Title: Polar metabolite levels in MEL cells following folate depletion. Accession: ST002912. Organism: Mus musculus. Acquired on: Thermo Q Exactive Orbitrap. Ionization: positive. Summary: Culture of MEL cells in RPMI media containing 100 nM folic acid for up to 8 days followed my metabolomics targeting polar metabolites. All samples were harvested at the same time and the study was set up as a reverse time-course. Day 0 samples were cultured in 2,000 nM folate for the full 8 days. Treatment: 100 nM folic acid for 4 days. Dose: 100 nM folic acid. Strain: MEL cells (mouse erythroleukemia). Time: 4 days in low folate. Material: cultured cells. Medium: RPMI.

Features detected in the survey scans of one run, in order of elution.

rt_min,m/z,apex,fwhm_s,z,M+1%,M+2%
4.84,410.174,4.9e4,12,-,-,-
4.86,126.101,6.0e5,20,-,-,-
4.86,128.101,5.8e5,19,-,-,-
4.86,143.154,4.4e5,290,-,-,-
4.86,149.060,1.6e5,17,-,-,-
4.86,308.117,8.4e4,9,-,-,-
4.86,114.073,8.3e4,16,-,-,-
4.86,131.049,6.1e4,6,-,-,-
4.86,331.197,5.2e4,4,-,-,-
4.89,227.139,4.5e5,93,-,-,-
4.89,111.081,2.4e5,19,-,-,-
4.89,709.515,2.1e5,209,-,-,-
4.89,220.077,1.9e5,20,-,-,-
4.89,171.103,1.7e5,19,-,-,-
4.89,170.096,1.7e5,401,-,-,-
4.89,103.054,1.4e5,14,-,-,-
4.89,241.059,1.3e5,187,-,-,-
4.89,311.148,1.3e5,242,-,-,-
4.89,692.558,1.1e5,17,-,-,-
4.89,174.107,1.0e5,17,-,-,-
4.89,202.035,8.9e4,52,-,-,-
4.89,308.043,8.2e4,152,-,-,-
4.89,346.161,7.2e4,35,-,-,-
4.89,112.076,6.1e4,36,-,-,-
4.89,775.639,5.6e4,6,-,-,-
4.89,306.181,5.2e4,4,-,-,-
4.89,306.300,5.1e4,32,-,-,-
4.89,188.068,5.1e4,6,-,-,-
4.89,193.134,5.0e4,7,-,-,-
4.89,414.246,5.0e4,12,-,-,-
4.91,140.079,2.0e5,17,-,-,-
4.91,210.050,1.6e5,20,-,-,-
4.91,811.668,8.1e4,7,-,-,-
4.91,91.743,7.5e4,19,-,-,-
4.91,735.571,6.9e4,7,-,-,-
4.91,256.227,6.5e4,4,-,-,-
4.91,262.144,5.5e4,7,-,-,-
4.91,718.538,5.1e4,13,-,-,-
4.91,283.165,4.9e4,9,-,-,-
4.93,143.081,4.1e5,17,-,-,-
4.93,125.071,2.8e5,49,-,-,-
4.93,158.090,1.8e5,19,-,-,-
4.93,166.079,1.6e5,15,-,-,-
4.93,178.118,1.6e5,19,-,-,-
4.93,169.084,1.6e5,19,-,-,-
4.93,166.080,1.5e5,12,-,-,-
4.93,167.084,8.7e4,16,-,-,-
4.93,168.093,8.5e4,13,-,-,-
4.93,155.107,8.3e4,81,-,-,-
4.93,420.201,8.2e4,12,-,-,-
4.93,145.097,5.7e4,6,-,-,-
4.96,789.617,9.7e4,20,-,-,-
4.96,250.051,9.1e4,12,-,-,-
4.96,648.462,8.8e4,13,-,-,-
4.96,100.112,8.7e4,96,-,-,-
4.96,400.243,7.7e4,41,-,-,-
4.96,268.103,5.8e4,4,-,-,-
4.96,187.126,5.6e4,6,-,-,-
4.96,275.233,4.9e4,12,-,-,-
4.96,297.242,4.9e4,28,-,-,-
4.98,255.206,5.0e4,12,-,-,-
5.01,200.164,2.4e5,313,-,-,-
5.01,143.040,6.8e4,38,-,-,-
5.01,243.206,5.5e4,7,-,-,-
5.01,238.228,5.1e4,10,-,-,-
5.03,172.116,5.3e5,315,-,-,-
5.03,254.125,4.8e5,19,1,15,-
5.03,270.119,2.5e5,13,-,-,-
5.03,168.138,1.6e5,309,-,-,-
5.03,269.135,1.1e5,17,-,-,-
5.03,117.139,8.9e4,19,-,-,-
5.03,745.593,8.5e4,19,-,-,-
5.03,288.112,7.9e4,17,-,-,-
5.03,339.180,7.5e4,29,-,-,-
5.03,189.087,7.3e4,22,-,-,-
5.03,257.152,7.1e4,9,-,-,-
5.03,203.183,6.4e4,28,-,-,-
5.03,252.109,6.0e4,6,-,-,-
5.03,242.175,5.8e4,22,-,-,-
5.03,280.162,5.4e4,7,-,-,-
5.03,216.196,5.4e4,23,-,-,-
5.04,253.117,3.2e5,22,-,-,-
5.06,204.087,1.8e5,26,-,-,-
5.06,212.149,1.6e5,23,-,-,-
5.06,227.175,1.2e5,201,-,-,-
5.06,200.128,6.6e4,38,-,-,-
5.06,160.181,5.7e4,9,-,-,-
5.06,100.076,5.2e4,13,-,-,-
5.08,189.073,1.6e5,16,-,-,-
5.08,576.410,1.3e5,262,-,-,-
5.08,207.124,1.1e5,138,-,-,-
5.08,198.112,9.0e4,242,-,-,-
5.08,159.168,7.7e4,28,-,-,-
5.08,156.138,7.2e4,49,-,-,-
5.08,154.123,5.5e4,7,-,-,-
5.08,260.185,4.8e4,22,-,-,-
5.10,234.145,6.2e4,45,-,-,-
5.15,199.049,5.5e4,18,-,-,-
5.18,139.098,4.7e5,22,-,-,-
5.20,155.056,1.6e5,31,-,-,-
5.20,166.098,1.0e5,62,-,-,-
5.20,250.080,7.2e4,19,-,-,-
5.20,193.159,5.2e4,6,-,-,-
5.20,766.535,5.1e4,19,-,-,-
5.23,127.123,9.3e4,26,-,-,-
5.23,113.054,7.7e4,19,-,-,-
5.25,170.118,6.4e4,35,-,-,-
5.25,227.103,6.2e4,23,-,-,-
5.28,228.098,6.6e5,20,1,10,-
5.28,83.060,9.1e4,62,-,-,-
5.28,455.188,1.6e5,15,-,-,-
5.30,187.120,1.7e5,16,-,-,-
5.30,334.222,5.3e4,22,-,-,-
5.32,120.102,9.6e4,15,-,-,-
5.32,164.067,7.4e4,28,-,-,-
5.32,236.164,4.9e4,15,-,-,-
5.35,384.403,2.6e5,42,-,-,-
5.35,364.136,1.2e5,145,-,-,-
5.35,242.175,5.4e4,9,-,-,-
5.37,182.104,1.4e5,18,-,-,-
5.37,163.133,7.6e4,125,-,-,-
5.37,172.152,6.0e4,6,-,-,-
5.37,200.092,5.6e4,26,-,-,-
5.37,136.022,4.9e4,26,-,-,-
5.40,155.118,6.4e4,38,-,-,-
5.40,172.097,5.6e4,45,-,-,-
5.40,159.028,5.6e4,13,-,-,-
5.40,193.134,5.3e4,6,-,-,-
5.42,164.045,7.1e4,17,-,-,-
5.42,748.612,6.7e4,26,-,-,-
5.42,129.066,5.9e4,22,-,-,-
5.42,314.269,5.0e4,19,-,-,-
5.45,276.195,5.2e5,262,1,20,-
5.45,173.092,2.1e5,17,-,-,-
5.45,132.107,1.2e5,12,-,-,-
5.45,789.618,8.0e4,26,-,-,-
5.45,253.979,5.9e4,4,-,-,-
5.47,112.095,9.8e4,149,-,-,-
5.47,268.140,7.8e4,9,-,-,-
5.47,772.583,7.1e4,16,-,-,-
5.47,735.572,7.0e4,7,-,-,-
5.47,273.157,6.8e4,12,-,-,-
5.47,156.102,6.5e4,12,-,-,-
5.47,288.180,5.3e4,4,-,-,-
5.47,169.134,5.3e4,20,-,-,-
5.47,205.086,5.2e4,17,-,-,-
5.47,810.599,5.2e4,12,-,-,-
5.47,259.982,5.0e4,7,-,-,-
5.47,272.138,5.1e4,38,-,-,-
5.49,188.092,9.4e4,52,-,-,-
5.49,254.175,8.2e4,62,-,-,-
5.49,266.091,6.0e4,28,-,-,-
5.49,678.506,5.4e4,10,-,-,-
5.49,78.956,5.0e4,7,-,-,-
5.49,216.196,4.9e4,12,-,-,-
5.52,190.107,4.2e5,135,-,-,-
5.52,234.077,3.0e5,248,-,-,-
5.52,209.092,2.5e5,20,-,-,-
5.52,370.233,1.7e5,16,-,-,-
5.52,335.192,1.5e5,23,-,-,-
5.52,250.051,1.3e5,18,-,-,-
5.52,160.153,9.9e4,75,-,-,-
5.52,258.108,8.5e4,13,-,-,-
5.52,257.153,8.4e4,7,-,-,-
5.52,203.103,6.3e4,26,-,-,-
5.52,243.207,5.2e4,13,-,-,-
5.52,283.190,5.1e4,39,-,-,-
5.52,193.159,5.1e4,7,-,-,-
5.54,87.100,3.1e5,19,-,-,-
5.54,243.170,3.0e5,23,-,-,-
5.54,236.124,2.1e5,20,-,-,-
5.54,176.066,2.1e5,22,-,-,-
5.54,221.092,1.6e5,23,-,-,-
5.54,85.076,1.2e5,45,-,-,-
5.54,141.123,1.1e5,17,-,-,-
5.54,133.099,1.0e5,17,-,-,-
5.54,261.121,8.4e4,20,-,-,-
5.54,111.055,8.2e4,23,-,-,-
5.54,246.133,8.2e4,65,-,-,-
5.54,190.126,7.5e4,38,-,-,-
5.54,193.095,6.3e4,9,-,-,-
5.54,227.103,6.0e4,9,-,-,-
5.54,692.558,5.6e4,12,-,-,-
5.54,187.127,5.4e4,9,-,-,-
5.54,100.076,5.2e4,19,-,-,-
5.54,126.128,4.9e4,9,-,-,-
5.57,82.014,8.7e4,52,-,-,-
5.57,269.211,8.4e4,49,-,-,-
5.57,216.058,7.5e4,22,-,-,-
5.57,189.087,7.2e4,14,-,-,-
5.57,227.183,5.9e4,23,-,-,-
5.57,126.066,5.8e4,36,-,-,-
5.57,411.046,5.2e4,4,-,-,-
5.57,354.984,4.9e4,4,-,-,-
5.57,470.439,4.9e4,13,-,-,-
5.59,213.196,1.7e5,30,-,-,-
5.59,252.102,9.5e4,19,-,-,-
5.59,91.743,6.1e4,10,-,-,-
5.59,156.077,5.7e4,19,-,-,-
5.61,469.436,1.6e5,14,-,-,-
5.61,139.114,1.2e5,13,-,-,-
5.61,158.137,1.0e5,61,-,-,-
5.61,290.134,7.9e4,57,-,-,-
5.61,241.093,7.5e4,13,-,-,-
5.61,173.128,6.7e4,52,-,-,-
5.61,164.067,6.0e4,9,-,-,-
5.61,341.316,5.8e4,4,-,-,-
5.61,243.141,5.1e4,7,-,-,-
5.61,132.062,5.0e4,12,-,-,-
5.64,183.149,1.7e5,152,-,-,-
5.64,228.123,8.9e4,81,-,-,-
5.64,770.604,7.4e4,19,-,-,-
5.64,165.113,6.8e4,58,-,-,-
5.64,648.462,6.7e4,48,-,-,-
5.64,730.538,6.5e4,25,-,-,-
5.64,472.112,5.5e4,6,-,-,-
5.64,314.196,5.3e4,6,-,-,-
5.66,210.196,6.3e5,258,-,-,-
5.66,156.138,7.9e4,17,-,-,-
5.66,339.180,7.8e4,20,-,-,-
5.66,383.217,6.4e4,6,-,-,-
5.66,304.175,6.0e4,4,-,-,-
5.66,198.149,5.7e4,7,-,-,-
5.67,281.086,1.0e5,16,-,-,-
5.69,180.102,7.2e4,19,-,-,-
5.69,133.133,6.2e4,10,-,-,-
5.69,143.040,5.8e4,7,-,-,-
5.69,172.153,5.2e4,13,-,-,-
5.69,371.326,5.0e4,10,-,-,-
5.71,416.374,5.4e4,10,-,-,-
5.71,187.126,5.0e4,6,-,-,-
5.73,88.051,1.5e5,13,-,-,-
5.73,330.060,1.1e5,52,-,-,-
5.73,144.158,7.2e4,7,-,-,-
5.73,76.076,6.2e4,6,-,-,-
5.73,91.743,5.6e4,7,-,-,-
5.73,136.022,5.6e4,9,-,-,-
5.76,162.069,2.0e5,10,-,-,-
5.76,128.045,1.2e5,14,-,-,-
5.76,183.168,1.0e5,240,-,-,-
5.76,302.232,8.3e4,23,-,-,-
5.76,388.254,6.3e4,12,-,-,-
5.76,199.049,6.2e4,19,-,-,-
5.76,360.238,5.4e4,9,-,-,-
5.78,344.163,2.0e5,23,-,-,-
5.78,186.149,1.4e5,277,-,-,-
5.78,216.098,1.3e5,17,-,-,-
5.78,148.097,6.4e4,16,-,-,-
5.78,193.134,6.1e4,7,-,-,-
5.81,168.077,6.1e4,7,-,-,-
5.81,748.611,6.1e4,17,-,-,-
5.81,155.118,5.5e4,7,-,-,-
5.81,288.217,4.9e4,6,-,-,-
5.83,227.103,6.9e4,20,-,-,-
5.83,193.159,4.9e4,6,-,-,-
5.83,814.686,4.9e4,9,-,-,-
5.83,745.592,4.8e4,6,-,-,-
5.85,205.126,2.0e5,19,-,-,-
5.85,169.170,5.4e4,12,-,-,-
5.85,260.185,5.2e4,19,-,-,-
5.85,144.102,5.0e4,9,-,-,-
5.85,339.141,4.9e4,6,-,-,-
5.88,206.040,1.7e5,27,-,-,-
5.88,570.457,9.1e4,80,-,-,-
5.88,281.174,7.2e4,4,-,-,-
5.88,190.126,6.5e4,17,-,-,-
5.88,256.227,6.1e4,13,-,-,-
5.88,133.134,6.0e4,7,-,-,-
5.88,284.331,5.0e4,35,-,-,-
5.88,272.185,4.9e4,4,-,-,-
5.90,234.097,5.4e5,22,1,8,-
5.90,131.162,1.6e5,30,-,-,-
5.90,143.056,1.1e5,17,-,-,-
5.90,113.048,7.6e4,12,-,-,-
5.90,238.180,7.4e4,30,-,-,-
5.90,465.377,4.9e4,6,-,-,-
5.93,297.165,2.5e5,18,-,-,-
5.93,409.183,1.7e5,294,-,-,-
5.93,274.089,1.6e5,16,-,-,-
5.93,252.108,1.4e5,20,-,-,-
5.93,300.120,1.4e5,14,-,-,-
5.93,128.058,1.3e5,14,-,-,-
5.93,238.104,9.7e4,9,-,-,-
5.93,168.090,9.0e4,27,-,-,-
5.93,134.032,8.9e4,14,-,-,-
5.93,91.743,8.3e4,14,-,-,-
5.93,125.107,7.7e4,171,-,-,-
5.93,203.184,5.8e4,29,-,-,-
5.93,243.207,5.7e4,13,-,-,-
5.93,173.128,5.7e4,6,-,-,-
5.93,171.185,5.6e4,7,-,-,-
5.93,472.436,5.2e4,12,-,-,-
5.95,126.053,2.7e5,19,-,-,-
5.95,132.096,1.5e5,14,-,-,-
5.95,82.014,9.7e4,64,-,-,-
5.95,100.112,8.8e4,58,-,-,-
5.95,719.577,7.7e4,20,-,-,-
5.95,296.258,7.4e4,6,-,-,-
5.95,383.202,7.4e4,9,-,-,-
5.95,340.268,6.6e4,26,-,-,-
5.95,234.982,6.3e4,17,-,-,-
5.95,154.085,5.6e4,6,-,-,-
5.95,340.211,5.4e4,6,-,-,-
5.95,432.280,5.2e4,7,-,-,-
5.96,267.195,5.0e4,13,-,-,-
5.97,184.058,4.6e5,17,-,-,-
5.97,84.044,3.6e5,27,-,-,-
5.97,162.069,3.2e5,22,-,-,-
5.97,273.119,2.2e5,12,-,-,-
5.97,252.102,1.1e5,11,-,-,-
5.97,734.565,1.1e5,22,-,-,-
5.97,146.053,8.4e4,22,-,-,-
5.97,162.021,8.3e4,17,-,-,-
5.97,139.018,7.2e4,61,-,-,-
5.97,390.203,6.5e4,4,-,-,-
5.97,377.250,5.6e4,4,-,-,-
5.97,162.008,5.4e4,9,-,-,-
5.97,308.091,5.2e4,13,-,-,-
5.97,272.185,5.0e4,6,-,-,-
6.00,162.083,2.6e5,9,-,-,-
6.00,133.099,1.1e5,16,-,-,-
6.00,211.200,9.5e4,138,-,-,-
6.00,257.153,8.8e4,7,-,-,-
6.00,116.045,7.1e4,19,-,-,-
6.00,301.285,6.1e4,7,-,-,-
6.00,262.143,5.7e4,4,-,-,-
6.00,730.538,5.1e4,7,-,-,-
6.02,167.154,5.2e5,221,1,16,-
6.02,469.436,1.4e5,22,-,-,-
6.02,200.032,1.1e5,13,-,-,-
6.02,326.195,6.1e4,4,-,-,-
6.05,269.088,1.9e5,20,1,18,-
6.05,415.042,1.8e5,172,-,-,-
6.05,127.072,1.2e5,22,-,-,-
6.05,417.040,1.2e5,78,-,-,-
6.05,162.021,9.1e4,10,-,-,-
6.05,252.119,8.6e4,7,-,-,-
6.05,138.122,8.1e4,19,-,-,-
6.05,147.168,7.4e4,43,-,-,-
6.05,170.117,6.8e4,35,-,-,-
6.05,143.081,5.8e4,20,-,-,-
6.05,132.061,5.2e4,6,-,-,-
6.05,439.382,5.0e4,4,-,-,-
6.07,137.046,3.2e5,24,-,-,-
6.07,370.233,2.0e5,18,1,25,-
6.07,517.421,5.5e4,10,-,-,-
6.07,359.290,5.4e4,4,-,-,-
6.09,774.634,9.4e4,10,-,-,-
6.09,247.166,9.1e4,132,-,-,-
6.09,316.212,7.2e4,3,-,-,-
6.09,332.163,6.2e4,30,-,-,-
6.09,246.170,5.8e4,6,-,-,-
6.12,258.108,7.2e4,10,-,-,-
6.12,191.111,5.8e4,6,-,-,-
6.12,193.134,5.3e4,7,-,-,-
6.12,434.334,4.9e4,4,-,-,-
6.14,162.083,1.7e5,6,-,-,-
6.14,314.147,1.0e5,14,-,-,-
6.14,291.070,7.1e4,19,-,-,-
6.14,163.133,5.8e4,19,-,-,-
6.14,158.081,5.6e4,9,-,-,-
6.14,155.107,5.5e4,13,-,-,-
6.14,472.436,5.4e4,10,-,-,-
6.14,91.743,5.3e4,12,-,-,-
6.17,200.184,1.3e5,23,-,-,-
6.17,168.158,5.5e4,20,-,-,-
6.17,169.170,5.0e4,13,-,-,-
6.21,168.149,5.3e4,16,-,-,-
6.24,264.155,1.2e5,48,-,-,-
6.24,196.083,7.5e4,14,-,-,-
6.24,295.023,5.0e4,29,-,-,-
6.26,570.457,7.5e4,54,-,-,-
6.26,223.129,6.2e4,16,-,-,-
6.26,343.295,6.1e4,13,-,-,-
6.29,614.483,5.4e4,9,-,-,-
6.31,162.112,5.8e4,32,-,-,-
6.31,173.128,5.4e4,16,-,-,-
6.33,210.061,5.4e5,35,-,-,-
6.33,215.131,1.0e5,20,-,-,-
6.33,164.067,6.9e4,12,-,-,-
6.33,156.065,5.6e4,10,-,-,-
6.36,235.092,3.3e5,52,-,-,-
6.36,148.043,1.5e5,26,-,-,-
6.36,238.092,1.4e5,22,-,-,-
6.36,159.092,8.7e4,20,-,-,-
6.36,151.057,6.4e4,6,-,-,-
6.38,199.107,4.2e5,20,-,-,-
6.38,182.190,2.4e5,30,-,-,-
6.38,203.103,1.3e5,39,-,-,-
6.38,236.998,9.3e4,49,-,-,-
6.38,279.046,9.2e4,26,-,-,-
6.38,158.076,6.7e4,17,-,-,-
6.38,243.053,5.8e4,12,-,-,-
6.38,241.079,5.6e4,12,-,-,-
6.38,166.097,5.0e4,7,-,-,-
6.38,734.565,4.9e4,10,-,-,-
6.41,152.054,5.1e5,23,-,-,-
6.41,140.044,9.1e4,20,-,-,-
6.41,155.075,7.7e4,23,-,-,-
6.41,253.997,5.0e4,6,-,-,-
